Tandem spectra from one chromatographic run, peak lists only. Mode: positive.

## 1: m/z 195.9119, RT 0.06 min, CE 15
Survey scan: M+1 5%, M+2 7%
• 190.127=4001
• 178.054=3601
• 167.073=6401
• 155.072=2802
• 142.168=5195
• 140.044=3549
• 138.950=6601
• 136.046=3527
• 134.143=3601
• 131.855=8202
• 117.933=9999
• 117.072=3000

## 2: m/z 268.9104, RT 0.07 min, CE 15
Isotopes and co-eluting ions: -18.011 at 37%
• 230.268=1839
• 229.888=1609
• 228.890=1609
• 226.949=4941
• 214.004=2295
• 209.934=1839
• 209.878=2644
• 199.862=4023
• 198.928=1839
• 184.944=3332
• 153.848=3794
• 151.919=2298
• 150.915=3217
• 147.984=1723
• 133.911=2973
• 133.903=3332
• 132.904=9999
• 124.882=2529
• 120.951=1723
• 113.921=2413
• 111.921=1954

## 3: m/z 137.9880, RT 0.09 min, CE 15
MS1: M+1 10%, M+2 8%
• 137.072=9999

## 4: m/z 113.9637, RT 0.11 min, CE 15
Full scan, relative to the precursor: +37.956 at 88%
• 111.925=7778
• 103.064=9999
• 102.905=5000

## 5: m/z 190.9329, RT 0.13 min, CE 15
• 176.085=3674
• 176.046=3147
• 173.922=5742
• 165.072=3147
• 165.066=4628
• 144.036=3518
• 135.043=5927
• 133.895=6664
• 132.907=9999
• 127.021=3879
• 114.936=3332
• 107.053=5556

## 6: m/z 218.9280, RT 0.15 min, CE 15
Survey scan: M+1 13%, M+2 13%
• 191.073=6923
• 187.868=4101
• 173.966=7948
• 151.921=9999
• 136.924=5385
• 136.018=5639
• 133.911=5126
• 128.063=4101
• 121.076=6664
• 118.921=9228

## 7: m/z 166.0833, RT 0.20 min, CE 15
• 152.059=9999

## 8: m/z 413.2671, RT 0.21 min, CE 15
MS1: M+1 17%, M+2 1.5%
• 396.800=3618
• 396.037=3618
• 353.773=4680
• 342.804=4043
• 337.830=3403
• 311.836=4255
• 311.800=2978
• 280.797=9999
• 266.836=4680
• 265.807=4043
• 261.849=2978
• 257.819=2978
• 249.834=8725
• 238.099=3191
• 173.876=9359
• 156.889=3191

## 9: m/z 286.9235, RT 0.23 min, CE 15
• 263.902=606
• 254.871=693
• 250.900=779
• 235.872=953
• 232.833=779
• 229.878=1732
• 228.884=996
• 227.885=2903
• 225.248=1385
• 220.815=2339
• 211.866=606
• 210.879=1299
• 209.876=3493
• 209.872=9999
• 192.871=2859
• 180.923=1083
• 179.855=775
• 178.799=649
• 168.935=1039
• 148.920=866

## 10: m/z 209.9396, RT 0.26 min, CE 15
• 196.802=1594
• 194.016=1526
• 179.016=1186
• 169.905=1864
• 167.914=3559
• 152.908=2033
• 150.913=9999
• 149.907=1356
• 134.890=1440
• 132.892=1949
• 124.958=1949
• 111.998=1526

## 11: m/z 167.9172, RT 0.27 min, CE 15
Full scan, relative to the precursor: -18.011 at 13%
• 153.070=9999

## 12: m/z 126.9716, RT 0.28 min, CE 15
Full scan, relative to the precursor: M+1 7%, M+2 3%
• 119.279=9999

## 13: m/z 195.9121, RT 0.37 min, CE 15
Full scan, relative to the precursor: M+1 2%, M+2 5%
• 161.908=3225
• 151.052=4924
• 145.966=3735
• 142.138=2376
• 140.961=4924
• 140.857=5771
• 139.033=2885
• 138.072=9169
• 136.934=2885
• 132.907=2546
• 123.120=4074
• 120.954=9999
• 118.981=3903
• 118.920=3396
• 117.028=4585
• 102.850=3564

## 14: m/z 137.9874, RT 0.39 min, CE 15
• 123.570=9999

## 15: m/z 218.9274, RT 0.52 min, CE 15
• 186.956=8485
• 176.063=7270
• 151.923=9091
• 148.936=8153
• 136.932=4545
• 114.959=9999
• 101.940=5756
• 100.993=5668

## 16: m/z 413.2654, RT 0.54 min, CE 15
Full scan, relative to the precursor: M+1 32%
• 413.265=9999
• 357.839=3330
• 357.767=7963
• 337.840=3042
• 311.832=4345
• 302.806=3911
• 302.144=2751
• 293.830=4780
• 286.885=2173
• 285.852=2435
• 283.845=2751
• 283.792=2027
• 266.837=7240
• 249.835=7094
• 244.890=2895
• 242.849=4489
• 220.828=2462
• 205.843=2027
• 175.171=3042

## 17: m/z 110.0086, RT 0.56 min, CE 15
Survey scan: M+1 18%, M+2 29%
• 105.973=9043
• 104.388=9999

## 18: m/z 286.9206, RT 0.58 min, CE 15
• 236.924=2186
• 225.944=2071
• 224.942=3527
• 222.943=9740
• 202.919=2234
• 202.914=2306
• 184.960=5561
• 182.901=2109
• 181.962=2191
• 180.951=4824
• 179.954=6249
• 178.953=9999
• 164.933=2571
• 158.925=2954
• 157.897=3720
• 156.966=4372
• 155.986=3012
• 155.981=4504
• 151.958=5600
• 149.009=2186
• 140.917=3008
• 138.957=2646
• 127.985=2412
• 122.965=2800
• 120.945=2484
• 110.958=2409
• 108.963=3069
• 100.976=2378

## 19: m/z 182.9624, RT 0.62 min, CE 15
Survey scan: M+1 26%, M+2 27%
• 181.070=2800
• 174.938=4199
• 166.952=4399
• 158.175=6801
• 156.077=9799
• 155.959=6991
• 148.011=3960
• 147.134=5400
• 145.983=4599
• 145.167=5771
• 144.985=5546
• 142.840=4599
• 130.875=9999
• 127.051=4758
• 126.974=4599
• 126.960=3955
• 126.029=9198
• 123.126=5200
• 116.933=8398
• 116.155=4399
• 115.008=5600
• 112.921=6801
• 108.963=3000
• 107.106=3000
• 101.913=8798
• 100.932=5000

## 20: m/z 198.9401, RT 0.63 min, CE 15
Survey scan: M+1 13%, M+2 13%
• 193.101=5263
• 192.882=9472
• 189.832=8647
• 185.848=9735
• 178.020=7895
• 177.989=6054
• 165.096=5790
• 163.139=7367
• 158.928=9208
• 144.929=9735
• 140.918=9999
• 135.037=3947
• 132.079=7895
• 126.970=6313
• 119.047=3947
• 110.962=9208

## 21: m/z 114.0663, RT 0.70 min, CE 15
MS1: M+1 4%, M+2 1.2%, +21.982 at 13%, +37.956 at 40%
• 114.066=9999
• 112.058=516
• 111.148=336
• 111.020=1121
• 110.958=471
• 110.136=426
• 109.853=538
• 109.147=336
• 108.978=314
• 108.061=807
• 108.005=628
• 107.932=695
• 107.050=516
• 106.966=314
• 106.912=359
• 106.890=336
• 105.902=1435
• 103.941=359
• 103.109=426
• 102.913=673
• 102.049=516
• 101.068=650
• 100.985=538

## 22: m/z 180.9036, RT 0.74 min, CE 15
• 152.043=6332
• 142.036=5000
• 141.177=9999
• 119.062=5668

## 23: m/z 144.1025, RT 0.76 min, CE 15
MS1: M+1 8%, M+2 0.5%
• 144.102=9999
• 102.055=176

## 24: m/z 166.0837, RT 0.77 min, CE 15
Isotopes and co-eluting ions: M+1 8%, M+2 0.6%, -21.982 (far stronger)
• 166.082=7885
• 153.069=2068
• 140.077=4006
• 139.143=3618
• 124.086=2971
• 120.045=2715
• 117.072=1809
• 109.078=9999
• 109.073=5712
• 107.060=2021

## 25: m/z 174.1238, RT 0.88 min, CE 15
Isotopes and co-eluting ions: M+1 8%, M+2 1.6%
• 149.058=2099
• 134.042=2600
• 132.046=5898
• 131.068=1999
• 131.048=1870
• 130.066=9999
• 119.078=2800
• 110.000=1600

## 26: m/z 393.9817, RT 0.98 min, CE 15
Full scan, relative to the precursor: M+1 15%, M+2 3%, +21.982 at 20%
• 372.920=1950
• 351.100=2012
• 272.945=2500
• 239.970=1769
• 233.998=1647
• 218.119=4267
• 201.963=5810
• 201.956=2481
• 201.010=1769
• 185.994=1830
• 173.962=3476
• 157.961=2683
• 155.950=9999
• 149.019=2134
• 145.965=3103
• 135.984=3415
• 131.953=3171
• 130.981=2195
• 130.973=1769
• 129.972=2866
• 127.958=2012
• 116.927=2866
• 113.942=1940
• 113.938=1981
• 112.967=2561
• 112.008=2195
• 111.963=2561
• 101.977=1889

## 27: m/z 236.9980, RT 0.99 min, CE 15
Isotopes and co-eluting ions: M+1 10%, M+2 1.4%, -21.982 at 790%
• 222.078=3908
• 218.915=2873
• 212.039=2873
• 196.100=9652
• 195.074=3679
• 180.086=2298
• 180.071=3562
• 177.918=2413
• 177.069=4597
• 168.087=4367
• 166.068=1723
• 165.066=9999
• 164.077=4941
• 155.068=2267
• 153.065=2644
• 152.062=2917
• 152.056=2489
• 144.103=4597
• 136.038=1938
• 132.988=3679
• 132.903=2284
• 131.048=2053
• 121.041=3217
• 119.978=1723
• 111.070=2069
• 110.036=7358
• 105.052=4253
• 105.046=2529

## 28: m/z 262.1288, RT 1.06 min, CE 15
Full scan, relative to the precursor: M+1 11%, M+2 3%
• 262.127=2632
• 259.138=1930
• 245.080=1930
• 234.148=1754
• 230.043=1492
• 189.068=1842
• 188.851=1666
• 180.959=2544
• 177.956=2544
• 174.973=1842
• 168.903=1578
• 165.058=1492
• 156.035=1842
• 148.004=1666
• 144.105=2807
• 138.090=3859
• 137.990=1634
• 136.078=9208
• 133.911=2005
• 129.014=2280
• 127.957=1930
• 119.049=4560
• 115.969=2368
• 114.948=2442
• 109.978=1666
• 103.040=9999
• 102.964=1827
• 100.028=1492

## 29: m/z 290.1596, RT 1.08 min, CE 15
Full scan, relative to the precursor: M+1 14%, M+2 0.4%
• 270.932=3899
• 250.877=5761
• 231.861=5082
• 228.941=3899
• 216.978=3899
• 215.091=3899
• 213.075=8642
• 209.925=4406
• 199.244=4238
• 173.962=3899
• 170.068=5082
• 169.110=3899
• 166.084=5590
• 148.970=3559
• 145.965=3728
• 141.936=5761
• 141.023=3899
• 139.004=3728
• 120.993=3899
• 119.073=3559
• 118.944=4914
• 118.921=9999
• 114.948=6440
• 113.941=4746
• 111.043=4746
• 107.060=4575
• 101.942=4406
• 101.059=6440

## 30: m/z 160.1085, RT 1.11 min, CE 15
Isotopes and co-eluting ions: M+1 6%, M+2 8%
• 160.109=3691
• 146.069=2895
• 142.142=2719
• 125.920=5634
• 120.012=4274
• 119.034=2719
• 107.073=4858
• 107.051=3110
• 101.061=3823
• 100.075=9999
• 100.071=3598

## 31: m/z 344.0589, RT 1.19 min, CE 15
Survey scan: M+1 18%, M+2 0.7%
• 334.918=8046
• 299.983=6586
• 266.033=4877
• 263.958=7558
• 256.956=9267
• 245.092=4633
• 243.913=4123
• 237.027=5122
• 220.915=4389
• 195.023=4877
• 190.137=5122
• 182.999=4389
• 182.065=4633
• 170.042=9023
• 165.986=9999
• 163.976=6586
• 160.088=6830
• 150.089=4145
• 141.071=4145
• 140.964=7319
• 139.055=4633
• 137.988=4633
• 136.988=7319
• 136.929=8534
• 133.969=6830
• 126.946=5854
• 122.061=4389
• 106.013=4035

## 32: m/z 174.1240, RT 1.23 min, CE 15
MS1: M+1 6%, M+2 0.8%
• 174.124=4729
• 170.845=4323
• 166.872=1892
• 164.033=3108
• 158.060=3379
• 157.846=2027
• 157.104=2973
• 150.839=2433
• 150.090=3513
• 147.852=4460
• 135.095=5810
• 132.176=9999
• 121.039=2973
• 121.021=1892
• 120.153=2027
• 120.080=2433
• 119.086=2027
• 113.940=2027
• 111.054=2837
• 107.938=2297
• 104.993=2027
• 101.129=3108

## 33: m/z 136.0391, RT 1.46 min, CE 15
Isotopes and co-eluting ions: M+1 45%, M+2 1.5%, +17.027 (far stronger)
• 119.033=9999
• 110.035=9501

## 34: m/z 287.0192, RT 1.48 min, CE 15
• 287.018=2151
• 269.002=1936
• 243.990=3010
• 230.883=2151
• 229.113=3872
• 227.881=9062
• 219.024=3332
• 214.086=9999
• 213.066=2043
• 212.868=3010
• 209.234=1936
• 199.066=2258
• 190.017=2258
• 189.046=3225
• 186.865=2023
• 165.991=2580
• 159.027=2258
• 157.076=4624
• 154.937=1827
• 150.966=2473
• 139.000=3547
• 136.824=2365
• 136.046=2473
• 127.888=2580
• 112.990=5161
• 105.001=2795
• 101.059=5161
• 100.022=1827

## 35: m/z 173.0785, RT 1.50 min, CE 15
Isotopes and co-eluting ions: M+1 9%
• 173.082=2239
• 158.102=2239
• 158.058=2239
• 155.957=2685
• 155.874=4775
• 148.041=2685
• 139.943=4025
• 139.872=2387
• 132.071=3527
• 130.067=9999
• 114.925=2387
• 113.074=3879
• 111.130=7016
• 104.049=2473
• 100.896=3134

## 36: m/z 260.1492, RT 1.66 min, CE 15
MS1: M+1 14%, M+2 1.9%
• 255.828=7533
• 233.104=9999
• 220.998=6811
• 220.981=2754
• 214.097=3767
• 213.071=4926
• 201.887=4057
• 196.946=2453
• 187.118=2319
• 185.080=2174
• 175.977=2174
• 173.976=3044
• 168.925=2610
• 163.100=4926
• 162.023=4492
• 161.016=2610
• 159.029=4782
• 155.953=3623
• 145.051=3332
• 131.060=5219
• 127.051=3044
• 122.041=2438
• 113.986=3623
• 112.021=2319
• 108.031=5942
• 107.088=2754
• 102.092=3886
• 102.013=2422

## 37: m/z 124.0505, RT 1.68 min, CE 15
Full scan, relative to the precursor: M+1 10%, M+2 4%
• 124.049=9999

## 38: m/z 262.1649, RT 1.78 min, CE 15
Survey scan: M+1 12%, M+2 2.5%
• 250.912=4389
• 247.075=4145
• 240.222=4389
• 222.843=4023
• 221.959=5366
• 204.099=5610
• 200.116=4023
• 198.860=4023
• 196.994=4633
• 192.113=5976
• 189.957=5000
• 174.054=6327
• 171.075=6586
• 162.021=4755
• 152.982=4511
• 151.090=4023
• 144.102=9999
• 144.084=4023
• 133.034=3779
• 132.057=5976
• 126.019=3901
• 122.058=3901
• 120.080=4724
• 105.993=4511
• 104.052=4511
• 103.042=3537
• 103.037=5488
• 101.059=3642

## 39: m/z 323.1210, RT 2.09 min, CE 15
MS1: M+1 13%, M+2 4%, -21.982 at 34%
• 323.121=898
• 305.150=817
• 294.042=876
• 210.112=897
• 201.102=837
• 190.041=796
• 174.036=1095
• 173.115=1036
• 173.095=1175
• 172.079=1394
• 165.056=1175
• 163.087=956
• 159.094=831
• 157.080=737
• 157.072=728
• 151.079=724
• 151.072=789
• 150.055=8066
• 146.059=737
• 136.078=1753
• 135.092=1095
• 134.975=996
• 132.045=1135
• 128.062=1374
• 122.060=1498
• 121.028=9999
• 118.065=916
• 111.032=1389

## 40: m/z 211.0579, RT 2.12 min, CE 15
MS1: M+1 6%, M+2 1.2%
• 211.056=9999
• 196.087=2005
• 192.109=1570
• 170.082=2108
• 165.102=2715
• 165.068=1831
• 164.141=1483
• 155.087=2180
• 148.040=1893
• 148.036=1465
• 147.091=2834
• 147.046=1526
• 136.037=1439
• 134.080=1483
• 133.852=1658
• 131.088=1483
• 127.912=1526
• 126.073=3662
• 123.091=2259
• 122.083=2093
• 121.065=1439
• 115.053=1395
• 113.106=1395
• 111.860=1483
• 110.043=1395
• 108.045=1351
• 106.067=2355
• 101.008=1614

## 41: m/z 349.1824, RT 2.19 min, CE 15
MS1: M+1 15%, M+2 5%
• 349.183=9999
• 332.153=162
• 321.718=236
• 288.172=278
• 287.084=153
• 259.061=153
• 232.135=167
• 223.008=158
• 222.007=148
• 215.022=227
• 212.085=241
• 200.989=158
• 194.969=324
• 193.079=306
• 190.145=334
• 177.055=449
• 173.031=185
• 167.076=167
• 159.078=186
• 155.075=185
• 149.057=213
• 149.026=246
• 145.028=153
• 130.085=175
• 124.039=264
• 120.082=1084
• 117.068=181
• 108.042=176

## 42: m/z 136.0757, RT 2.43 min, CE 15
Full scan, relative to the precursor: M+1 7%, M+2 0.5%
• 111.047=9999

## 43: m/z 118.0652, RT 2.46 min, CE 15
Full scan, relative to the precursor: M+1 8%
• 118.083=9223
• 118.065=8944
• 117.068=9999

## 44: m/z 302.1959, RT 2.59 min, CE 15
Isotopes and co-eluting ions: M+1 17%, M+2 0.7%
• 302.197=9999
• 290.720=1218
• 281.054=917
• 275.103=935
• 271.793=670
• 244.125=688
• 236.049=882
• 236.023=864
• 228.043=670
• 215.131=1661
• 215.125=1232
• 207.261=723
• 203.071=864
• 199.942=1076
• 193.001=794
• 191.072=670
• 188.959=688
• 174.903=1111
• 171.183=900
• 150.805=759
• 145.105=723
• 144.105=1260
• 144.100=1140
• 137.058=1565
• 130.063=776
• 117.069=1306
• 112.109=723
• 107.000=847

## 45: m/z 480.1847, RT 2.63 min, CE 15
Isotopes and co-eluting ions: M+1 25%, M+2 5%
• 480.187=1440
• 376.391=1218
• 362.966=1329
• 307.155=1957
• 307.118=1329
• 305.099=2556
• 304.156=4504
• 304.126=2129
• 303.121=2068
• 287.060=1698
• 263.042=1477
• 251.734=1293
• 228.928=2585
• 211.086=1218
• 206.043=1736
• 203.072=9999
• 199.043=1255
• 193.010=1293
• 191.151=2068
• 183.993=1255
• 182.063=1218
• 160.050=1255
• 142.914=1440
• 137.057=2990
• 128.061=1182
• 122.027=1477
• 115.054=2585
• 107.047=1290

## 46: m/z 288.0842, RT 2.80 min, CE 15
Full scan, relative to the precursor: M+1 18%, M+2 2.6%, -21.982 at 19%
• 272.172=6982
• 259.075=5395
• 246.120=4284
• 246.068=5395
• 245.096=7778
• 243.122=5873
• 241.091=4284
• 236.190=5078
• 211.874=6664
• 203.150=4284
• 184.115=5556
• 183.096=6508
• 178.980=7778
• 176.997=4760
• 171.013=4443
• 170.061=7143
• 169.083=9047
• 164.952=4602
• 161.054=5395
• 159.083=7616
• 144.087=6191
• 142.063=6191
• 133.099=4602
• 119.125=9999
• 118.066=7616
• 117.072=8095
• 116.062=6982
• 109.980=7778

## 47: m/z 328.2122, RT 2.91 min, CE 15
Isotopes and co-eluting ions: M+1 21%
• 311.128=945
• 309.125=854
• 283.099=701
• 236.075=1037
• 231.139=701
• 228.966=1006
• 228.106=884
• 226.971=2805
• 222.045=762
• 184.124=1037
• 172.978=671
• 169.088=762
• 169.077=1311
• 168.108=884
• 164.011=854
• 163.006=9999
• 162.983=732
• 156.071=818
• 154.998=1006
• 151.110=945
• 151.077=793
• 149.010=1189
• 147.983=3872
• 147.027=1159
• 143.050=823
• 136.048=762
• 118.889=701
• 109.099=793

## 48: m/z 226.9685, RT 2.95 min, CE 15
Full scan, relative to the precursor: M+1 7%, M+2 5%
• 190.020=1019
• 188.069=2229
• 187.112=3440
• 184.075=2229
• 183.120=2937
• 183.114=2095
• 178.016=1656
• 176.105=3313
• 168.095=3567
• 167.084=1656
• 167.071=9999
• 165.996=1526
• 155.087=1975
• 151.039=1847
• 147.985=5527
• 143.088=955
• 142.082=1401
• 142.076=1146
• 141.075=2276
• 141.070=4609
• 131.058=1146
• 131.050=1528
• 128.061=3376
• 127.886=955
• 123.045=1781
• 122.036=2038
• 111.007=2420
• 108.019=1401

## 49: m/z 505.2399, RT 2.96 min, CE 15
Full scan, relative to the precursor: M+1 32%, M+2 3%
• 505.242=6664
• 469.881=3789
• 424.098=3940
• 398.682=5151
• 397.116=4545
• 384.062=8637
• 358.046=7729
• 330.172=4545
• 317.073=3789
• 312.205=3940
• 299.022=3940
• 292.971=5302
• 286.163=4243
• 277.995=4848
• 258.990=4545
• 253.033=4545
• 245.959=6210
• 242.048=6201
• 239.040=4394
• 233.074=9999
• 225.062=5302
• 225.022=5302
• 219.063=5454
• 214.998=4091
• 190.977=8940
• 188.005=4697
• 183.031=4545
• 149.058=3789

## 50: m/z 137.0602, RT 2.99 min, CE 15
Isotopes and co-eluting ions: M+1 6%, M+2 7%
• 137.060=5908
• 132.964=9999
• 131.899=5000
• 130.913=4318
• 124.041=3408
• 121.087=7499
• 100.982=5000

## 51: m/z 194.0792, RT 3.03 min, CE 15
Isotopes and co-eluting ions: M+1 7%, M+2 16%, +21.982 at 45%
• 165.071=5639
• 164.048=7690
• 155.085=7948
• 153.070=9999
• 138.066=9999
• 135.120=7690
• 133.074=4870
• 120.955=3845
• 107.051=4748
• 106.031=4809
• 105.069=5385

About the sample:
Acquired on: Waters SYNAPT G2-S
